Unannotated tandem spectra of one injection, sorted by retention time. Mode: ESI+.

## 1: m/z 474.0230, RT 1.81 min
strong (>30%): 185.0425 258.0475 276.0587 332.9618 378.1006
medium (5-30%): 98.9766 158.9955 174.9732 177.0068 189.0097 196.0628 218.0549 219.0225 234.9940 242.0512 253.0109 294.0678 295.0725 314.9467 350.9696 379.1114 380.0972

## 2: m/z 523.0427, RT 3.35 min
strong (>30%): 142.9384
medium (5-30%): 130.0642 141.9308 160.0757 177.0527 206.0491 217.0379 219.0999 250.0108 373.0883 390.0869 421.0980 492.0240
weak (<5%): 145.0520

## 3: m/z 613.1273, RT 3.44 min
strong (>30%): 162.0362
medium (5-30%): 127.0389 145.0499 159.0301 163.0388 410.0906 411.0935

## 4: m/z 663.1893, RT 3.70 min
strong (>30%): 622.0309 663.1943
medium (5-30%): 102.0569 104.0542 129.1041 146.0615 299.0760 387.1026 458.3133 601.1958 623.0245 659.8213 660.3195 660.8088
weak (<5%): 540.0156

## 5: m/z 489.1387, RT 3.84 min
strong (>30%): 137.0592 201.0543 325.1065
medium (5-30%): 138.0638 147.0449 162.0671 173.0581 189.0540 193.0473 202.0563 203.0694 233.0607 234.0683 237.0908 265.0839 266.0863 283.0995 293.0811 307.0954 337.1060 355.1206 439.1007

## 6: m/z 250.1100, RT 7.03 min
strong (>30%): 118.9209 136.9305 154.9417 172.9512 182.9735 200.9827
medium (5-30%): 93.0683 164.9632 190.9618 210.9664 218.9940

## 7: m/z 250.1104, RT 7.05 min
strong (>30%): 136.9309 154.9404 182.9733 218.9944
medium (5-30%): 118.9180 164.9603 172.9523 190.9610 200.9835 228.9691

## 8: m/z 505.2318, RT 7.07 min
strong (>30%): 170.9788 335.2586 505.2289
medium (5-30%): 124.9388 142.9455 227.0058 323.1992 336.2560 459.1898
weak (<5%): 205.0279 460.1953

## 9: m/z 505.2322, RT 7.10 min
strong (>30%): 170.9787 505.2303
medium (5-30%): 124.9382 227.0057 245.0140 335.2561 336.2611 459.1883 460.1952

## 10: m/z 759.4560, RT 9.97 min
strong (>30%): 148.9959 184.0728 615.4391 633.4493 741.4534
medium (5-30%): 185.0736 190.9037 285.8150 593.4548 616.4409 634.4553 742.4464 743.4635 759.4609

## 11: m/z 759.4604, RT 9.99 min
strong (>30%): 184.0728 615.4395 633.4467 741.4440
medium (5-30%): 148.9958 465.2378 593.4578 594.4597 613.4697 616.4431 617.4344 634.4565 742.4575 743.4568 759.4549
weak (<5%): 185.0721

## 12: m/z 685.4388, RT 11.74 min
strong (>30%): 685.4361
weak (<5%): 216.9206

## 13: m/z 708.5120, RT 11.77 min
strong (>30%): 495.2669 551.3298 552.3326 607.3910 608.3945 663.4523 664.4570
medium (5-30%): 439.2028 496.2719 553.3313 609.3961 665.4661

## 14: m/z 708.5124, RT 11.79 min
strong (>30%): 495.2672 551.3309 552.3337 607.3938 608.3964 663.4529 664.4586
medium (5-30%): 439.2030 440.2085 496.2728 497.2760 553.3319 609.3969 665.4601
weak (<5%): 664.3815 708.5164

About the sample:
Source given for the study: food metagenome
Acquired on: maXis
Preparation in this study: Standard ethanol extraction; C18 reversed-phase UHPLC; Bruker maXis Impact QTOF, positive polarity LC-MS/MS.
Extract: ethanol
Material: bok choy stem
Method: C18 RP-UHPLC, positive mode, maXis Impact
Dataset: GFOP - Food - Plate20 fruit/veg
